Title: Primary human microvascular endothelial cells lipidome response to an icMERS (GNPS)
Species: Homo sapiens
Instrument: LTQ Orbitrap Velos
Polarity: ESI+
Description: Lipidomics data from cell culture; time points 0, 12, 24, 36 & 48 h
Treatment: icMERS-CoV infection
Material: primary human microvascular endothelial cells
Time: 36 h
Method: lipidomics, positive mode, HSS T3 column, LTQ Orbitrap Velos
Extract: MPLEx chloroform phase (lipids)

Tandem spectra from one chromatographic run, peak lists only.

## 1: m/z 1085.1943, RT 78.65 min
(299.1774, 35); (521.6674, 41); (562.6191, 38); (678.9530, 78); (832.8015, 41); (887.9106, 35); (940.2788, 69); (944.0332, 37); (987.8808, 39); (997.1996, 35); (1027.1533, 64); (1032.1934, 52); (1041.2257, 58); (1050.2909, 182); (1066.1017, 43); (1067.4574, 532); (1068.2043, 999); (1077.3647, 69).

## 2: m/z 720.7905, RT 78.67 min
(338.4010, 312); (566.6854, 999); (576.7338, 24); (594.7625, 40); (632.7780, 300); (633.8056, 112); (650.8759, 26).

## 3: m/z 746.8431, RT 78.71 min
(746.4372, 6); (746.4954, 6); (746.5575, 6); (746.6158, 6); (746.8439, 999); (747.1118, 6); (747.1741, 5).

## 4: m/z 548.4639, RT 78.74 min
(170.0611, 140); (172.8193, 120); (220.8029, 146); (277.0830, 138); (309.6718, 130); (434.3267, 134); (441.2223, 132); (490.3314, 999).

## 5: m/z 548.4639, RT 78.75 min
(140.1603, 56); (179.0264, 63); (199.2268, 55); (229.2696, 104); (306.3116, 121); (312.3080, 69); (376.9626, 96); (409.3234, 57); (418.2037, 96); (461.8358, 72); (462.7444, 86); (475.4963, 103); (490.3910, 999); (491.3605, 84); (505.3827, 110); (530.4819, 556); (531.2668, 539); (532.2266, 212).

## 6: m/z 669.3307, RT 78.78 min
(151.1593, 31); (179.2265, 27); (187.9904, 25); (277.3188, 134); (283.3410, 51); (294.7641, 85); (295.3673, 447); (311.2373, 57); (340.0649, 350); (538.5647, 26); (550.9429, 33); (552.6533, 322); (610.7706, 28); (613.5775, 23); (650.6606, 143); (651.7158, 448); (652.3337, 999); (653.0464, 28).

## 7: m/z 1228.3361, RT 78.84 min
(724.7589, 22); (861.7253, 42); (1018.3570, 29); (1037.2467, 23); (1109.5004, 24); (1132.5198, 32); (1158.4241, 23); (1164.3782, 22); (1171.4288, 40); (1173.3849, 32); (1174.3541, 115); (1176.6222, 23); (1177.6262, 31); (1193.4254, 124); (1194.3680, 157); (1195.4874, 31); (1211.4329, 999); (1212.2957, 243).

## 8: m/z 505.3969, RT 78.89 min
(149.1508, 82); (201.2514, 134); (285.1697, 94); (297.0562, 186); (364.1217, 83); (389.3970, 108); (429.3279, 202); (445.4149, 159); (447.3557, 176); (448.4336, 112); (461.4434, 136); (478.5568, 246); (487.4339, 999); (488.3552, 786); (489.0252, 86); (496.4391, 164); (497.5168, 437); (499.5559, 149).

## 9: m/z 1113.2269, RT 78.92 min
(407.3947, 31); (797.8761, 37); (815.5275, 31); (861.7143, 44); (944.1130, 27); (971.9771, 69); (983.9633, 30); (985.7968, 31); (1020.4196, 68); (1055.4189, 61); (1063.6162, 37); (1065.3711, 42); (1066.3921, 33); (1071.1350, 33); (1078.4679, 81); (1094.3723, 87); (1095.3163, 559); (1096.3145, 999).

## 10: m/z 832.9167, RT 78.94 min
(124.9995, 32); (184.0726, 999); (300.3248, 539); (328.3553, 44); (338.3766, 317); (744.8168, 23); (832.9171, 264).

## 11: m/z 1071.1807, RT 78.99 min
(225.1553, 20); (356.3544, 50); (463.7772, 27); (794.7185, 21); (1051.0635, 23); (1053.0344, 251); (1054.1523, 999); (1054.9021, 26).

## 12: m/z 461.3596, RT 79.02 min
(85.1209, 355); (99.1320, 483); (141.0938, 869); (149.0136, 93); (166.9621, 25); (289.0896, 999); (303.1306, 824); (307.1425, 420); (321.1518, 289); (403.2371, 39); (443.3698, 55); (444.3483, 32).

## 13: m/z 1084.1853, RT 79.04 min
(352.2453, 38); (518.7468, 38); (579.4168, 38); (716.7971, 58); (832.0303, 96); (974.2993, 36); (995.9667, 37); (1009.4659, 42); (1010.1450, 34); (1011.0975, 64); (1028.3639, 39); (1040.2224, 34); (1048.1379, 100); (1049.1422, 269); (1053.1265, 62); (1066.1691, 469); (1067.2668, 999); (1084.1934, 901).

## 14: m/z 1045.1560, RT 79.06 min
(281.2245, 72); (311.1497, 152); (593.8064, 89); (632.8234, 167); (675.0236, 114); (716.0022, 151); (732.6329, 107); (771.9511, 72); (805.2421, 115); (833.1411, 89); (841.4268, 82); (865.5922, 232); (937.9220, 96); (940.0341, 139); (985.2633, 85); (1009.2217, 156); (1026.9885, 527); (1028.2748, 999).

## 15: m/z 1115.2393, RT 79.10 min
(356.3752, 95); (371.3424, 44); (492.4475, 34); (508.4760, 49); (746.4077, 32); (794.1425, 34); (852.2910, 36); (857.8125, 49); (882.4102, 42); (992.2519, 31); (1013.6237, 37); (1028.2867, 37); (1055.3002, 48); (1057.3578, 40); (1059.3145, 41); (1080.1500, 53); (1097.1934, 254); (1098.2295, 999).

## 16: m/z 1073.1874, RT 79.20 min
(339.6684, 50); (424.8765, 64); (560.5861, 60); (586.7568, 48); (666.7686, 100); (709.7487, 63); (718.8654, 60); (821.0416, 63); (854.0291, 82); (881.3626, 59); (966.3471, 55); (972.2138, 50); (984.2294, 124); (988.6519, 87); (1012.8832, 57); (1033.4071, 82); (1055.5654, 612); (1056.2319, 999).

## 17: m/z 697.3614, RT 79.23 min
(165.1718, 33); (305.3575, 174); (311.3224, 105); (323.2886, 999); (324.2317, 30); (339.9488, 255); (553.0041, 47); (566.7601, 27); (578.1716, 33); (580.7136, 341); (581.4229, 42); (611.5017, 42); (613.8483, 36); (637.4195, 53); (639.5127, 101); (678.8917, 76); (680.1241, 900); (689.0305, 28).

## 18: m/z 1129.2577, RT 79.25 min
(286.2567, 89); (356.0103, 87); (436.5089, 81); (773.2976, 144); (859.8048, 142); (897.3293, 177); (947.5437, 116); (987.9187, 109); (1055.2240, 113); (1066.6736, 124); (1070.0740, 155); (1074.4512, 473); (1093.3655, 112); (1094.2491, 379); (1110.3992, 96); (1111.4736, 999); (1112.2512, 650); (1112.9751, 92).

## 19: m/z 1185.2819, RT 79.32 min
(1116.1498, 24); (1133.3024, 29); (1168.7607, 238); (1169.4084, 999).

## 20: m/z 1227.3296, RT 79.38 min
(518.3514, 24); (595.8892, 35); (824.8328, 29); (864.8056, 33); (891.3046, 38); (1021.0920, 45); (1043.1921, 67); (1124.1587, 47); (1149.2035, 35); (1167.7218, 23); (1169.9502, 48); (1170.8999, 30); (1174.4993, 85); (1179.2822, 53); (1192.4718, 143); (1209.3948, 270); (1210.4010, 999); (1211.2478, 73).

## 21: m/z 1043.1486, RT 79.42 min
(265.1307, 27); (356.4117, 47); (415.7872, 35); (565.2796, 32); (704.6912, 68); (748.8894, 30); (899.1482, 29); (945.1174, 30); (956.0615, 29); (969.0772, 34); (983.0938, 60); (985.5562, 35); (1006.2706, 34); (1008.1334, 34); (1009.1190, 27); (1025.2024, 639); (1026.2058, 999); (1034.2108, 28).

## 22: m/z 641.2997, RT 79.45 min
(249.3069, 36); (267.3010, 350); (268.1142, 34); (283.2043, 78); (340.0728, 194); (341.2472, 29); (481.6774, 29); (506.4657, 22); (524.8260, 108); (623.7440, 403); (624.4867, 999).

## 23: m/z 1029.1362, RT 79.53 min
(467.4214, 33); (687.8809, 22); (735.7763, 66); (773.9792, 31); (777.9527, 22); (843.7963, 29); (859.5329, 26); (878.8100, 36); (914.0425, 41); (919.2443, 29); (994.1943, 24); (997.1434, 31); (1007.0916, 43); (1011.5146, 427); (1012.1765, 999).

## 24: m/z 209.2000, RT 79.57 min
(139.1469, 74); (149.0321, 999); (167.0350, 501); (191.0943, 852).

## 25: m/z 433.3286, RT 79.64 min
(85.0957, 469); (99.1350, 212); (127.0817, 751); (141.1023, 899); (149.0747, 202); (275.1094, 999); (289.1052, 944); (293.1851, 267); (307.2039, 286); (307.8268, 28); (318.8890, 23); (321.0556, 126); (323.0249, 102); (375.3145, 20); (415.4043, 102); (416.3798, 35).

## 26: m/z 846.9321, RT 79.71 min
(184.0726, 167); (300.3243, 35); (338.3767, 53); (356.3871, 999); (590.6551, 49); (828.9152, 33); (846.9314, 829).

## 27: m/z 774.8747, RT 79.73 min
(522.5953, 8); (774.8752, 999).

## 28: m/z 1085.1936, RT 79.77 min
(267.1584, 99); (282.2910, 109); (396.4849, 66); (490.7249, 78); (568.4349, 61); (577.4455, 66); (703.7773, 54); (707.9449, 90); (764.0095, 63); (790.0267, 92); (801.9557, 118); (866.1613, 64); (928.9734, 115); (990.1917, 54); (1042.4739, 62); (1050.3691, 101); (1068.5093, 505); (1069.3945, 999).

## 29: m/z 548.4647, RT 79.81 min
(179.0712, 93); (225.9602, 79); (264.2982, 89); (270.2648, 52); (364.3247, 59); (447.4615, 71); (464.5236, 52); (472.6671, 73); (475.2846, 69); (489.2466, 128); (490.4845, 999); (503.7162, 62); (512.1345, 82); (513.2271, 103); (521.4650, 66); (530.4771, 484); (531.4246, 483); (541.0060, 59).

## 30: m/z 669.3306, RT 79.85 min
(277.3278, 126); (283.2615, 58); (295.2686, 652); (311.3443, 32); (312.2729, 31); (340.0263, 235); (369.3667, 22); (524.7198, 31); (534.9415, 21); (538.7614, 31); (552.5895, 385); (566.8555, 30); (609.1263, 31); (611.4255, 22); (634.6111, 29); (650.9268, 163); (652.2876, 999).

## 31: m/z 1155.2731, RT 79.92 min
(298.2335, 77); (328.3400, 64); (421.3410, 57); (518.5365, 81); (577.5504, 58); (631.5227, 78); (664.7940, 70); (1007.1230, 63); (1009.8256, 77); (1026.1829, 64); (1056.1804, 49); (1073.0208, 81); (1076.0366, 115); (1095.5153, 104); (1099.0399, 75); (1119.2916, 140); (1137.2443, 220); (1138.0780, 999).

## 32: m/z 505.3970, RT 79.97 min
(207.1705, 150); (221.1466, 120); (229.1916, 113); (320.3762, 134); (342.0645, 133); (364.3468, 117); (380.3679, 141); (392.4456, 125); (445.4564, 196); (447.3523, 321); (462.2690, 158); (469.8078, 282); (470.5205, 142); (487.4062, 999); (488.3777, 480); (489.1526, 514); (494.5363, 165); (497.0034, 355).

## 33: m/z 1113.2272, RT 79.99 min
(253.2352, 29); (308.8383, 31); (517.8224, 27); (831.3542, 34); (860.6791, 36); (885.8048, 36); (950.1187, 28); (968.8766, 45); (982.4101, 33); (1077.3315, 60); (1094.6385, 161); (1096.1058, 999).

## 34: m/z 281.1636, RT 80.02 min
(91.0037, 115); (95.0854, 121); (149.0225, 698); (150.0261, 999); (151.0277, 838); (245.2919, 131); (264.2428, 192).

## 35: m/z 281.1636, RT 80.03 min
(149.0460, 76); (150.1349, 139); (151.0235, 191); (205.1710, 214); (206.1695, 441); (207.0912, 999); (221.1383, 26); (245.1934, 72); (263.2509, 156); (264.2387, 50).

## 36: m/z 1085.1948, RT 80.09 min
(605.5522, 34); (681.8315, 42); (688.8430, 54); (730.8533, 35); (802.6744, 46); (827.4387, 57); (828.6768, 58); (832.7727, 33); (848.8578, 68); (997.1082, 81); (1006.0731, 47); (1025.0723, 32); (1036.5303, 61); (1049.9464, 44); (1055.3281, 59); (1061.6681, 66); (1067.2844, 447); (1068.1897, 999).

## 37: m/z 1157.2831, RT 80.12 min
(284.8100, 54); (624.6262, 47); (732.9825, 54); (802.1982, 41); (808.9916, 34); (849.0653, 52); (973.8484, 60); (1003.4214, 63); (1075.3972, 31); (1095.3364, 41); (1102.6393, 61); (1121.7522, 56); (1123.3646, 35); (1125.2109, 35); (1138.8826, 62); (1139.7446, 103); (1140.6216, 144); (1157.2788, 999).

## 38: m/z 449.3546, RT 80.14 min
(85.1043, 334); (99.1145, 323); (141.1191, 999); (142.1367, 821); (167.1016, 26); (168.0873, 23); (289.2965, 348); (290.1930, 808); (291.1777, 958); (308.2686, 272); (309.2167, 359); (362.3054, 38); (371.2732, 29); (389.4089, 32); (391.3291, 79); (431.3267, 188); (432.3430, 70); (433.1306, 28).

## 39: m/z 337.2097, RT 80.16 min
(81.0676, 38); (123.1449, 170); (145.1186, 51); (168.9926, 31); (183.0721, 40); (193.2055, 38); (200.1355, 63); (233.2650, 50); (247.0332, 46); (258.8290, 34); (267.2704, 53); (280.2284, 27); (281.3060, 47); (291.3606, 76); (295.1958, 121); (301.0961, 50); (319.3057, 999); (320.2348, 143).

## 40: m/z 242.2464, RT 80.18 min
(113.1436, 63); (144.9448, 22); (151.0893, 22); (156.1763, 175); (169.2160, 64); (179.2121, 28); (180.9209, 64); (182.0490, 999); (183.0781, 350); (196.1382, 537); (199.8767, 215); (225.2859, 256).

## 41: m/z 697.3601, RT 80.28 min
(311.3016, 46); (312.3816, 51); (340.0346, 287); (507.4424, 44); (519.6801, 54); (550.4426, 51); (552.8429, 123); (566.7167, 57); (580.6758, 604); (590.6135, 50); (612.6021, 45); (637.5193, 52); (639.5893, 53); (658.3519, 57); (678.3022, 75); (679.1506, 325); (680.2990, 999); (689.6874, 47).

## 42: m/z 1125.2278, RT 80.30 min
(350.6638, 72); (442.2906, 66); (657.4262, 78); (757.7278, 88); (814.0168, 69); (830.9213, 62); (840.8581, 65); (855.4534, 76); (1034.0990, 89); (1037.1511, 73); (1050.5234, 64); (1065.4717, 165); (1066.3607, 93); (1067.4077, 107); (1068.2998, 91); (1090.2916, 358); (1107.3829, 728); (1108.3020, 999).

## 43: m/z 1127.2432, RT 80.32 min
(519.4661, 66); (607.5679, 70); (812.1008, 63); (873.1716, 64); (888.1534, 115); (929.5853, 64); (1014.2202, 108); (1029.5162, 64); (1054.2732, 94); (1064.1663, 77); (1067.4244, 62); (1081.6863, 109); (1089.3373, 115); (1091.4525, 140); (1092.5781, 123); (1097.1816, 69); (1109.4368, 999); (1110.4512, 805).

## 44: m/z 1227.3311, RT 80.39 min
(1209.4292, 51); (1210.3528, 999).

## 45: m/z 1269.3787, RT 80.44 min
(259.2069, 33); (605.8627, 31); (689.7988, 36); (695.5208, 49); (709.9174, 39); (777.9232, 29); (821.8214, 31); (873.3787, 29); (1087.1392, 35); (1102.1361, 31); (1176.0321, 32); (1194.4183, 61); (1217.3833, 42); (1234.8931, 50); (1235.5391, 56); (1252.5945, 234); (1253.4347, 999); (1254.0374, 32).

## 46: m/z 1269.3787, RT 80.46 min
(944.6367, 21); (972.1380, 20); (1155.4490, 40); (1195.9480, 24); (1213.5585, 47); (1216.7532, 73); (1233.6815, 36); (1234.5277, 116); (1251.3600, 70); (1252.6133, 999); (1267.2820, 58).

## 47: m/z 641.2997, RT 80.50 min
(151.1808, 22); (249.1876, 55); (267.2977, 492); (283.2591, 23); (284.3518, 57); (339.9615, 224); (471.2430, 20); (503.1783, 22); (524.7687, 185); (578.6547, 44); (583.4542, 23); (605.4780, 27); (607.7318, 32); (622.7490, 62); (624.0758, 999); (624.7895, 23).

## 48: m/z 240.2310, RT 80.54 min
(57.9611, 29); (71.9556, 156); (96.0963, 33); (137.1428, 36); (150.1974, 109); (152.1547, 108); (169.2177, 231); (179.1547, 37); (180.2037, 612); (181.1629, 792); (182.1702, 999); (183.1772, 63); (194.1963, 558); (198.2104, 77); (200.2187, 46); (222.2307, 695); (223.2274, 540); (224.2012, 55).

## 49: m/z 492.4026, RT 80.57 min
(179.0289, 113); (187.0377, 134); (187.9321, 174); (270.3105, 198); (294.2590, 104); (323.1935, 143); (335.8402, 124); (432.2497, 226); (434.4431, 550); (435.3309, 133); (437.3004, 139); (445.6906, 250); (446.3799, 133); (447.3485, 782); (452.1704, 125); (474.3097, 999); (475.3409, 483); (483.9047, 103).

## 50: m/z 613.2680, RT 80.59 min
(137.1607, 47); (239.2925, 458); (311.2361, 71); (340.0580, 223); (355.4413, 47); (356.1413, 67); (357.1873, 176); (358.1742, 130); (366.2515, 50); (386.9394, 45); (441.3587, 66); (519.3541, 62); (527.1960, 48); (555.3051, 44); (557.6425, 65); (594.1816, 45); (595.3129, 384); (596.2708, 999).

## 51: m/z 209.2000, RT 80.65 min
(139.1780, 89); (149.0576, 999); (167.0455, 545); (190.0114, 59); (191.0569, 915).

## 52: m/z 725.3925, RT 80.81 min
(333.3734, 259); (340.0430, 117); (351.3588, 563); (351.9965, 33); (364.2929, 44); (365.3438, 127); (552.3376, 45); (584.8885, 57); (591.1078, 67); (595.4866, 83); (608.8221, 999); (627.6614, 130); (666.5914, 158); (667.5882, 75); (682.5786, 40); (707.4049, 193); (708.5006, 376); (716.6988, 34).

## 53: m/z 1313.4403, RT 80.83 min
(648.8802, 31); (852.1849, 37); (1017.8593, 72); (1019.1846, 54); (1020.0596, 30); (1083.9098, 40); (1100.4531, 46); (1250.3785, 28); (1253.0605, 49); (1256.5411, 47); (1258.5220, 127); (1263.6277, 61); (1277.5923, 62); (1278.4720, 71); (1294.9105, 176); (1295.5439, 999); (1296.5327, 97); (1311.3859, 56).

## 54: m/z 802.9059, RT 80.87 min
(802.6107, 5); (802.9066, 999); (803.1388, 7); (803.2009, 7); (803.2700, 8); (803.3391, 8).

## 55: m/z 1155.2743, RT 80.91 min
(281.2569, 150); (390.3589, 254); (594.6369, 252); (650.9006, 90); (748.4981, 265); (903.9636, 272); (1047.0962, 214); (1062.3425, 164); (1068.1843, 216); (1095.4642, 264); (1096.3878, 101); (1112.2313, 153); (1119.3580, 580); (1125.4109, 163); (1128.1604, 163); (1137.2740, 228); (1138.3362, 999); (1143.6912, 532).

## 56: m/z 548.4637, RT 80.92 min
(103.9086, 171); (105.0903, 152); (124.0930, 168); (126.9155, 148); (190.1912, 146); (273.1489, 153); (345.9684, 181); (373.6938, 160); (389.7525, 176); (417.7159, 171); (442.9341, 174); (490.3329, 999).

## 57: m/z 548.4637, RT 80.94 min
(270.3319, 401); (312.2751, 251); (355.2764, 197); (364.2359, 200); (382.3289, 144); (418.3229, 369); (435.2018, 159); (436.2896, 249); (452.2898, 204); (488.0092, 184); (489.0684, 178); (490.4324, 999); (491.4482, 347); (506.3467, 282); (521.4056, 153); (530.4946, 868); (531.4951, 553); (537.3962, 152).

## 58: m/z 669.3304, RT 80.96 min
(295.3444, 769); (311.3616, 39); (312.3398, 26); (339.9953, 275); (395.2922, 28); (441.4436, 39); (469.3722, 44); (538.7529, 26); (551.7299, 57); (552.7686, 378); (565.6931, 25); (593.5213, 22); (609.3828, 26); (611.3542, 23); (635.7605, 42); (650.7922, 139); (651.8256, 388); (652.4889, 999).

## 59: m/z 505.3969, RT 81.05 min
(191.1911, 174); (289.3576, 187); (301.2040, 138); (323.2607, 273); (327.2760, 189); (338.2793, 140); (362.4128, 164); (363.3864, 158); (367.4232, 143); (377.7105, 222); (393.2169, 139); (434.4554, 153); (446.2073, 190); (447.2613, 755); (463.3448, 240); (487.5175, 999); (488.4760, 957); (497.5733, 305).

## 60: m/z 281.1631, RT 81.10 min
(97.0336, 117); (149.0225, 778); (150.0259, 999); (151.0276, 910); (264.1064, 158); (281.1599, 213).

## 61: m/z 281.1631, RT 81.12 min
(149.1234, 97); (150.0450, 117); (151.0567, 113); (181.1878, 28); (182.2213, 22); (193.1547, 37); (205.0900, 245); (206.1342, 374); (207.1229, 999); (222.1956, 22); (263.2833, 158); (264.3024, 50).

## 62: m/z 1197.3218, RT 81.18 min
(646.7885, 154); (658.4948, 245); (897.0727, 270); (912.9474, 220); (941.1322, 160); (964.1458, 118); (971.1295, 249); (998.0383, 160); (1006.3055, 384); (1072.1432, 113); (1083.5505, 224); (1116.6494, 258); (1133.0071, 142); (1137.3260, 170); (1139.0757, 363); (1149.3047, 200); (1179.4326, 999); (1180.3184, 373).

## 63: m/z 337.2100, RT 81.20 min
(95.1068, 50); (109.0892, 177); (151.1191, 106); (169.1725, 59); (179.0416, 105); (226.0936, 145); (238.3010, 63); (263.3289, 460); (263.9421, 159); (277.2699, 375); (281.2444, 103); (287.2895, 91); (293.1500, 130); (295.2223, 205); (298.7736, 188); (301.3595, 103); (303.2763, 105); (319.3584, 999).

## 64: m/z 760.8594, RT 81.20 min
(184.0727, 138); (256.2992, 5); (284.3299, 10); (760.8593, 999).

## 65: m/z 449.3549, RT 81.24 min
(99.1086, 332); (141.1277, 914); (142.1215, 789); (149.1149, 144); (150.0377, 41); (151.1767, 36); (289.2949, 231); (290.1541, 881); (291.1570, 999); (307.2666, 61); (308.1848, 235); (309.3091, 390); (390.3640, 35); (391.4802, 85); (393.1844, 55); (413.4652, 57); (431.4298, 150); (432.4154, 112).

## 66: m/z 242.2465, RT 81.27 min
(98.1308, 27); (161.0823, 38); (169.1829, 73); (182.0269, 736); (183.0750, 273); (184.1410, 999); (200.1735, 32); (200.8771, 23); (206.0156, 21); (207.1767, 88); (211.8733, 20); (224.2200, 180); (225.2603, 210).

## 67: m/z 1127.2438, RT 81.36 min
(281.0477, 63); (355.1757, 72); (606.7637, 58); (773.6799, 50); (811.8342, 84); (812.9299, 56); (829.9292, 64); (924.8749, 93); (1013.9817, 56); (1050.3474, 77); (1054.1265, 180); (1068.7623, 91); (1070.0867, 85); (1093.3475, 52); (1098.3115, 78); (1108.3641, 52); (1110.3434, 429); (1111.2981, 999).

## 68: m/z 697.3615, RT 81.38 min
(209.1311, 28); (311.2780, 92); (323.3559, 999); (340.0337, 283); (444.3540, 24); (469.5287, 22); (549.6120, 23); (552.7306, 92); (561.7194, 28); (566.6127, 43); (580.7983, 327); (599.6257, 32); (610.4572, 44); (637.1223, 57); (639.7065, 39); (678.8286, 70); (680.2850, 917).

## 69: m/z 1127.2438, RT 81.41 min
(279.1469, 72); (522.4999, 43); (591.5160, 61); (606.6073, 68); (619.7894, 60); (631.7739, 44); (795.7751, 67); (895.7474, 48); (953.3435, 60); (1026.4800, 44); (1027.6163, 77); (1068.1960, 45); (1069.3564, 42); (1080.4811, 61); (1092.3446, 120); (1095.2744, 48); (1109.4039, 426); (1110.3490, 999).

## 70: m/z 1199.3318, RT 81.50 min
(336.3511, 173); (547.6302, 241); (638.6342, 269); (662.8303, 138); (719.6102, 248); (792.8167, 149); (794.6866, 193); (827.9297, 312); (835.8360, 328); (942.9243, 271); (1051.1169, 139); (1052.6531, 315); (1139.2927, 178); (1140.9547, 235); (1151.0262, 387); (1167.2823, 148); (1181.4117, 746); (1182.3176, 999).

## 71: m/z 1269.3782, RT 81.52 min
(1216.5399, 32); (1252.3931, 999).

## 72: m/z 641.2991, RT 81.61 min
(249.2835, 43); (267.2513, 385); (277.3408, 24); (283.3277, 23); (339.9545, 233); (351.4081, 40); (510.8202, 21); (524.6770, 72); (565.4483, 27); (583.3469, 33); (605.6108, 40); (621.7659, 23); (623.0007, 47); (624.2255, 999).

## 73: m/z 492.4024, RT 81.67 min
(185.9208, 57); (270.1478, 75); (271.2427, 59); (329.2045, 63); (336.7705, 67); (345.1946, 91); (358.2571, 70); (405.1493, 60); (420.2531, 81); (434.4521, 233); (436.3287, 79); (447.3976, 999); (448.4966, 60); (473.4236, 72); (474.3698, 411); (475.3882, 525); (476.7245, 106); (484.2698, 146).

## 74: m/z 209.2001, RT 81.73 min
(149.0504, 999); (167.0466, 529); (191.0325, 749).
